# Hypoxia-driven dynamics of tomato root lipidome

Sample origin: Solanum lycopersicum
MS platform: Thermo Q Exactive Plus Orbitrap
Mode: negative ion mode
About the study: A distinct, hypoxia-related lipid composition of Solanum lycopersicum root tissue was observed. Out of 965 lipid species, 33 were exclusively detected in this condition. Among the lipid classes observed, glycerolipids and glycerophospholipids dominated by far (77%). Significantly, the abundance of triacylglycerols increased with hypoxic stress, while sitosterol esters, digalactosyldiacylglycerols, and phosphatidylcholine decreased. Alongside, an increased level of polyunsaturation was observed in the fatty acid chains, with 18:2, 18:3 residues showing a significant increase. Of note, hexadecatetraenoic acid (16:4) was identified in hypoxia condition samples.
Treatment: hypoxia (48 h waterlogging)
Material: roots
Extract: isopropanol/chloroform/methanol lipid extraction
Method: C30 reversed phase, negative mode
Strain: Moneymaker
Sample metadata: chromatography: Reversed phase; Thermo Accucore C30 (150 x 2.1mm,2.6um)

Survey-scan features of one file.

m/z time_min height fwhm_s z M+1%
112.9464 9.22 1.1e5 3 - -
112.9802 9.25 1.3e5 15 - -
117.9350 9.26 5.3e5 6 - -
113.9249 9.26 4.0e5 15 - -
117.9177 9.26 2.4e5 7 - -
131.9144 9.26 2.1e5 11 - -
101.9400 9.26 1.4e5 29 - -
271.0160 9.26 6.4e4 49 - -
117.9273 9.26 4.8e5 23 1 9
791.4955 9.26 4.6e5 5 1 39
113.0232 9.26 1.7e5 7 - -
829.4875 9.27 7.5e4 6 1 47
145.0495 9.28 1.9e5 60 - -
257.9085 9.30 1.2e5 9 - -
158.9898 9.30 9.8e4 21 - -
248.9603 9.34 1.5e5 18 - -
803.1971 9.34 1.1e5 4 1 70
113.0226 9.38 1.5e5 4 - -
633.4372 9.38 9.1e4 8 - -
112.9459 9.40 1.3e5 6 - -
112.9801 9.40 1.3e5 4 - -
477.3948 9.40 9.3e4 10 1 35
638.4404 9.41 2.0e5 14 1 40
113.0223 9.41 1.3e5 2 - -
117.9177 9.42 1.3e5 5 - -
112.9800 9.44 1.1e5 5 - -
113.9875 9.45 4.2e5 3 - -
113.0231 9.46 1.6e5 8 - -
231.9313 9.46 1.3e5 126 - -
113.9875 9.50 4.1e5 4 - -
839.4984 9.52 1.8e5 6 1 54
708.4615 9.52 1.1e5 17 1 39
817.4876 9.57 1.8e5 6 1 42
113.9875 9.58 4.0e5 3 - -
109.0663 9.58 1.1e5 6 - -
117.9177 9.63 1.9e5 12 - -
100.9245 9.63 1.7e5 14 - -
691.4344 9.63 1.9e5 35 - -
145.0495 9.63 1.8e5 8 - -
117.9350 9.65 4.2e5 7 - -
608.3936 9.65 1.5e5 11 - -
145.0495 9.66 1.8e5 54 - -
112.9804 9.66 1.2e5 14 - -
692.4378 9.68 7.7e4 15 - -
134.8934 9.69 4.1e5 9 - -
142.9278 9.69 3.2e5 13 - -
200.8582 9.69 1.4e5 9 - -
100.9245 9.70 2.1e5 14 - -
224.8798 9.70 1.4e5 11 - -
138.0184 9.70 1.1e5 63 - -
160.9173 9.70 9.6e4 44 - -
184.8889 9.70 6.1e4 11 - -
258.9007 9.71 4.4e5 9 - -
117.9350 9.71 4.4e5 4 - -
222.8777 9.71 3.9e5 10 1 3
621.4374 9.71 3.5e5 15 1 43
133.9223 9.71 3.0e5 18 - -
220.8770 9.71 2.7e5 10 - -
216.8791 9.71 2.4e5 10 - -
219.8781 9.71 2.3e5 10 - -
117.9177 9.71 2.0e5 3 - -
221.8783 9.71 1.5e5 10 - -
218.8774 9.71 1.4e5 10 - -
136.8904 9.71 1.3e5 10 - -
303.8985 9.71 1.2e5 11 - -
259.9006 9.71 1.0e5 9 - -
199.8504 9.71 8.3e4 11 - -
187.8880 9.71 6.8e4 10 - -
188.8869 9.71 6.5e4 10 - -
190.8875 9.72 8.8e4 11 - -
689.4248 9.72 7.2e4 10 1 49
112.9460 9.75 1.1e5 7 - -
112.9450 9.77 1.3e5 6 - -
770.4981 9.79 2.1e5 15 1 42
142.9278 9.80 2.7e5 4 - -
117.9177 9.81 1.9e5 6 - -
112.9801 9.83 1.3e5 8 - -
112.9895 9.83 6.7e4 38 - -
113.9875 9.84 4.6e5 15 - -
117.9350 9.84 4.2e5 6 - -
810.5293 9.84 1.1e5 8 1 52
112.9803 9.85 1.3e5 6 - -
796.5132 9.85 6.3e4 8 1 42
113.0229 9.87 1.8e5 10 - -
401.3273 9.87 7.0e4 8 - -
145.0859 9.87 6.6e4 170 - -
112.9801 9.89 1.5e5 14 - -
112.9445 9.89 1.3e5 7 - -
789.5162 9.89 1.0e5 6 1 48
469.3145 9.89 9.6e4 5 1 22
133.9223 9.90 3.1e5 9 - -
100.9245 9.90 2.1e5 4 - -
114.9327 9.90 2.1e5 24 - -
118.9351 9.90 7.5e4 31 - -
162.8923 9.91 8.4e4 30 - -
772.5135 9.94 2.1e5 8 1 53
101.9227 9.95 7.3e4 12 - -
117.9177 9.96 2.1e5 8 - -
112.9805 9.96 1.5e5 18 - -
160.9344 9.96 8.8e4 27 - -
142.9278 9.97 3.7e5 10 1 4
257.9085 9.97 1.3e5 29 - -
160.8916 9.97 6.6e4 15 - -
258.9007 9.98 3.5e5 27 - -
303.8984 9.98 1.7e5 26 - -
200.8581 9.98 1.3e5 27 - -
210.9159 9.98 8.0e4 25 - -
130.9277 9.99 1.3e5 32 - -
199.8503 9.99 1.3e5 26 - -
114.9327 10.00 2.0e5 2 - -
113.0238 10.00 1.2e5 5 - -
213.9101 10.00 1.0e5 29 - -
729.4713 10.01 9.7e4 8 1 39
113.0226 10.02 1.6e5 1 - -
767.4871 10.03 3.0e5 6 1 51
259.9006 10.03 7.8e4 26 - -
117.9349 10.06 5.2e5 21 - -
764.4874 10.06 2.1e5 6 1 43
180.9724 10.06 7.3e4 31 - -
171.9460 10.06 6.3e4 31 - -
102.9305 10.06 6.2e4 19 - -
226.9780 10.07 5.6e5 27 - -
117.9273 10.07 4.8e5 19 - -
118.9228 10.07 4.5e5 28 - -
133.9223 10.07 3.1e5 19 - -
146.9265 10.07 1.1e5 30 - -
101.9400 10.07 1.1e5 48 - -
117.9177 10.08 2.3e5 8 - -
696.4614 10.10 6.2e4 11 - -
142.9278 10.11 3.6e5 6 - -
159.9778 10.11 2.4e5 46 - -
173.9253 10.11 2.3e5 32 - -
100.9245 10.11 2.2e5 13 - -
114.9327 10.11 2.1e5 17 - -
146.9207 10.11 1.8e5 29 1 12
824.5450 10.11 1.4e5 7 1 52
134.9206 10.11 9.3e4 32 - -
160.9782 10.11 8.1e4 39 - -
682.4455 10.12 3.3e5 7 1 39
113.0231 10.12 2.0e5 9 - -
618.4773 10.12 1.5e5 12 1 28
921.5989 10.12 1.1e5 9 1 42
112.9468 10.12 6.5e4 5 - -
261.9142 10.12 6.3e4 24 - -
778.5029 10.13 7.1e4 6 1 56
920.5955 10.16 1.7e5 19 - -
113.9875 10.16 4.9e5 4 - -
798.5294 10.17 5.5e5 17 1 47
100.9245 10.17 2.4e5 4 - -
112.9443 10.17 1.3e5 6 - -
112.9802 10.17 1.3e5 9 - -
117.9177 10.18 2.2e5 10 - -
722.4770 10.18 1.4e5 9 1 45
271.0160 10.18 7.1e4 29 - -
113.9875 10.20 4.9e5 3 - -
112.9883 10.20 1.5e5 61 - -
114.9885 10.20 1.0e5 32 - -
158.9897 10.20 1.0e5 47 - -
342.8550 10.20 8.2e4 28 - -
341.8573 10.20 6.9e4 29 - -
101.9227 10.20 6.8e4 20 - -
113.0232 10.21 2.0e5 4 - -
456.2187 10.21 1.1e5 10 1 29
729.4708 10.22 7.6e4 9 1 50
117.9350 10.22 4.9e5 4 - -
752.5237 10.22 9.0e4 6 1 50
156.9800 10.23 3.6e5 32 - -
142.9278 10.23 3.5e5 8 - -
100.9245 10.23 2.2e5 6 - -
652.4562 10.25 2.6e5 17 1 38
815.4987 10.27 2.2e5 8 1 44
112.9807 10.27 1.4e5 12 - -
112.9804 10.27 1.4e5 17 - -
841.5132 10.27 1.4e5 6 1 60
112.9454 10.28 1.6e5 5 - -
564.4035 10.28 8.4e4 9 1 28
717.4716 10.28 8.1e4 13 1 45
744.5273 10.29 1.4e5 6 1 38
113.0217 10.29 6.2e4 7 - -
776.5534 10.30 1.5e5 13 1 51
684.4611 10.30 1.3e5 15 1 47
248.9603 10.31 1.4e5 30 - -
594.4353 10.32 1.5e5 6 1 45
819.5017 10.32 9.4e4 6 1 47
112.9458 10.34 1.2e5 4 - -
526.4476 10.35 1.2e5 5 1 43
794.4975 10.37 1.1e5 5 1 40
113.9875 10.38 2.8e5 2 - -
113.0231 10.41 1.1e5 4 - -
113.9875 10.42 2.6e5 11 - -
113.0230 10.44 1.1e5 3 - -
887.5139 10.44 3.1e5 6 1 58
100.9321 10.45 5.0e5 3 - -
112.9802 10.45 7.9e4 12 - -
146.9223 10.47 1.4e5 153 - -
112.9808 10.47 7.4e4 5 - -
841.5133 10.48 1.4e5 6 1 51
113.0229 10.48 1.1e5 5 - -
816.5020 10.48 1.1e5 7 1 33
112.9446 10.53 7.3e4 15 - -
786.5293 10.53 5.5e5 17 1 47
100.9321 10.56 4.4e5 5 - -
888.5170 10.57 1.6e5 4 1 29
146.9222 10.61 9.3e4 3 - -
836.5168 10.62 6.9e4 6 1 63
983.5950 10.63 4.3e5 7 1 55
117.9350 10.63 1.9e5 6 - -
933.5042 10.63 1.5e5 6 1 57
877.2158 10.63 1.2e5 5 - -
878.2164 10.64 1.0e5 5 1 85
112.9800 10.64 9.3e4 8 - -
116.9195 10.64 3.8e5 8 - -
113.0227 10.67 1.6e5 3 - -
112.9883 10.67 1.1e5 37 - -
116.9195 10.69 4.7e5 14 - -
117.9350 10.69 2.8e5 7 - -
231.9313 10.69 1.5e5 23 - -
798.5293 10.69 1.4e5 7 1 53
739.4561 10.69 1.2e5 9 1 42
791.5311 10.69 8.7e4 6 1 40
130.9277 10.69 6.8e4 20 - -
226.9781 10.70 1.7e5 7 - -
212.9103 10.71 2.6e5 19 - -
112.9450 10.73 1.1e5 15 - -
113.0222 10.73 1.1e5 2 - -
103.0386 10.74 1.0e5 97 - -
112.9459 10.75 1.2e5 7 - -
113.9875 10.78 3.1e5 3 - -
756.4823 10.78 1.8e5 12 1 41
782.4984 10.78 6.3e4 12 1 58
113.0237 10.79 9.1e4 2 - -
113.0227 10.82 1.4e5 5 - -
113.9875 10.82 3.3e5 6 - -
146.9222 10.82 1.1e5 15 - -
765.5159 10.82 7.3e4 6 - -
740.5272 10.83 8.3e4 7 1 71
117.9350 10.84 2.6e5 14 - -
819.5022 10.84 1.8e5 7 1 46
134.8934 10.86 1.6e5 17 - -
714.5089 10.86 1.1e5 7 1 46
710.4766 10.86 1.0e5 8 - -
112.9802 10.86 9.4e4 9 - -
812.5454 10.89 1.3e5 19 1 56
791.5315 10.89 1.1e5 7 1 53
112.9808 10.89 8.8e4 7 - -
369.3374 10.91 3.6e5 13 1 25
113.0231 10.91 1.2e5 5 - -
699.4805 10.93 1.5e5 16 1 22
112.9458 10.95 8.7e4 9 - -
113.0237 10.95 7.4e4 2 - -
698.4770 10.96 3.2e5 18 - -
116.9197 10.98 3.2e5 2 - -
113.9875 11.02 2.5e5 5 - -
113.0225 11.03 1.2e5 8 - -
117.9177 11.04 1.5e5 27 - -
100.9245 11.05 1.4e5 27 - -
113.9248 11.06 2.7e5 29 - -
774.5293 11.06 2.5e5 9 - -
769.5027 11.06 2.3e5 7 1 45
145.0495 11.06 1.9e5 58 - -
731.4871 11.06 1.3e5 9 1 48
158.9897 11.08 6.4e4 10 - -
117.9350 11.09 4.1e5 7 - -
101.9400 11.09 6.5e4 30 - -
113.9875 11.10 3.3e5 10 - -
766.5028 11.10 2.8e5 7 1 50
160.9728 11.10 2.8e5 28 - -
142.9278 11.10 2.2e5 5 - -
829.5115 11.10 1.1e5 5 1 51
112.9462 11.10 9.4e4 4 - -
158.9676 11.10 6.3e4 9 - -
112.9808 11.11 9.1e4 4 - -
112.9801 11.13 1.1e5 15 - -
740.4881 11.13 8.2e4 7 1 41
226.9780 11.13 6.3e4 8 - -
113.9249 11.14 2.9e5 4 - -
112.9874 11.14 7.9e4 24 - -
838.5607 11.15 3.6e5 8 1 52
117.9350 11.16 4.2e5 4 - -
112.9804 11.16 9.1e4 6 - -
156.9800 11.18 4.7e5 15 1 4
113.9248 11.18 3.1e5 3 - -
133.9223 11.18 2.7e5 18 - -
113.0230 11.18 1.3e5 8 - -
780.5178 11.20 1.0e5 7 1 49
874.5247 11.21 3.5e5 18 - -
777.5388 11.21 7.7e4 12 1 38
712.5345 11.22 5.5e5 10 - -
858.4677 11.22 7.6e4 17 - -
714.5411 11.22 7.1e4 8 1 23
870.5257 11.23 8.3e4 19 1 78
748.5140 11.24 2.4e5 18 1 48
158.9675 11.24 7.1e4 10 - -
713.5380 11.25 2.4e5 18 - -
875.5266 11.25 8.8e4 18 - -
156.9800 11.28 5.0e5 12 - -
117.9177 11.29 2.1e5 18 - -
142.9278 11.31 2.8e5 13 - -
100.9245 11.31 2.0e5 16 1 8
686.4769 11.33 3.8e5 13 1 42
113.9249 11.33 3.5e5 16 - -
112.9799 11.33 1.3e5 6 - -
118.9351 11.33 7.1e4 24 - -
724.4929 11.34 2.4e5 6 1 44
100.9245 11.34 2.0e5 8 - -
101.9323 11.34 1.8e5 27 - -
130.9277 11.34 1.4e5 29 - -
160.9173 11.34 8.8e4 14 - -
194.0815 11.34 7.8e4 62 1 15
158.9897 11.34 7.0e4 7 - -
101.9227 11.34 6.4e4 27 - -
149.9357 11.35 3.3e5 52 - -
133.9223 11.35 2.7e5 12 - -
113.0224 11.35 1.5e5 4 - -
112.9883 11.35 1.4e5 12 - -
216.8791 11.35 9.5e4 13 - -
190.9204 11.35 8.2e4 13 1 20
117.9350 11.36 5.0e5 17 - -
117.9273 11.36 4.2e5 28 - -
817.5144 11.36 2.5e5 9 1 43
145.9301 11.36 2.4e5 14 - -
114.9327 11.36 1.9e5 29 - -
131.9144 11.36 1.9e5 29 1 10
112.9462 11.36 1.6e5 9 - -
146.9206 11.36 1.3e5 11 - -
145.9256 11.36 8.6e4 12 - -
218.8774 11.36 7.6e4 13 - -
173.9253 11.37 1.5e5 13 - -
728.4782 11.37 8.2e4 8 1 53
117.9177 11.38 2.0e5 7 - -
682.4876 11.38 1.1e5 11 1 47
303.8985 11.38 1.1e5 7 - -
118.9228 11.39 3.0e5 12 - -
134.8934 11.39 1.8e5 13 - -
200.8582 11.39 1.0e5 8 - -
158.9898 11.39 9.5e4 7 - -
213.9102 11.40 9.1e4 8 - -
101.9400 11.40 9.0e4 13 - -
780.5400 11.40 6.5e4 7 1 60
226.9781 11.41 4.9e5 8 - -
258.9007 11.41 2.7e5 8 - -
199.8504 11.41 8.2e4 7 - -
134.9206 11.41 7.4e4 27 - -
221.8783 11.41 7.1e4 14 - -
162.8924 11.41 6.5e4 14 - -
750.5075 11.42 1.5e5 7 1 44
138.0184 11.42 1.1e5 59 1 9
224.8798 11.42 6.8e4 14 - -
796.5133 11.43 2.2e5 7 1 44
257.9084 11.43 9.2e4 9 - -
112.9803 11.44 1.5e5 9 - -
770.4980 11.45 1.3e5 10 1 48
248.9603 11.47 1.2e5 7 - -
113.0240 11.47 7.7e4 2 - -
116.9195 11.50 2.6e5 3 - -
113.9875 11.53 2.2e5 2 - -
132.9222 11.56 5.5e5 2 - -
113.9875 11.56 2.1e5 3 - -
602.4825 11.56 8.5e4 7 - -
145.0494 11.57 1.5e5 11 - -
705.4718 11.58 7.0e4 6 1 45
116.9195 11.60 1.9e5 10 - -
889.5301 11.62 8.3e4 5 1 48
112.9460 11.63 6.4e4 11 - -
100.9321 11.64 3.5e5 8 - -
113.0233 11.65 7.5e4 4 - -
830.5731 11.68 6.2e4 16 1 16
829.5700 11.70 4.3e5 16 - -
116.9194 11.72 1.5e5 2 - -
803.5547 11.73 1.1e5 16 1 19
742.5479 11.78 4.4e5 7 1 49
100.9321 11.78 3.6e5 7 - -
985.6105 11.79 3.3e5 7 1 62
856.5251 11.79 6.1e4 6 1 48
113.9875 11.81 2.5e5 7 - -
112.9460 11.81 6.6e4 5 - -
959.5949 11.82 3.9e5 7 1 65
719.4873 11.82 1.8e5 7 1 46
100.9321 11.84 4.3e5 1 - -
117.9350 11.84 1.6e5 8 - -
578.4191 11.84 1.3e5 6 1 34
112.9799 11.84 7.6e4 7 - -
103.0386 11.84 9.5e4 56 - -
226.9780 11.86 6.7e4 12 - -
696.4693 11.88 4.5e5 15 - -
113.0227 11.88 1.2e5 4 - -
112.9801 11.88 8.6e4 10 - -
669.4504 11.89 5.2e5 14 1 43
784.5135 11.89 3.5e5 6 1 47
113.9875 11.89 3.1e5 6 - -
117.9349 11.89 1.8e5 4 - -
741.4716 11.90 1.6e5 15 1 40
697.4724 11.90 1.2e5 14 1 23
715.4560 11.90 9.1e4 12 1 48
142.9278 11.91 1.2e5 13 - -
814.5610 11.91 9.8e4 7 1 49
158.9897 11.91 6.2e4 15 - -
886.5355 11.92 3.4e5 6 1 65
840.5454 11.92 2.4e5 9 1 52
859.5342 11.92 2.0e5 10 1 49
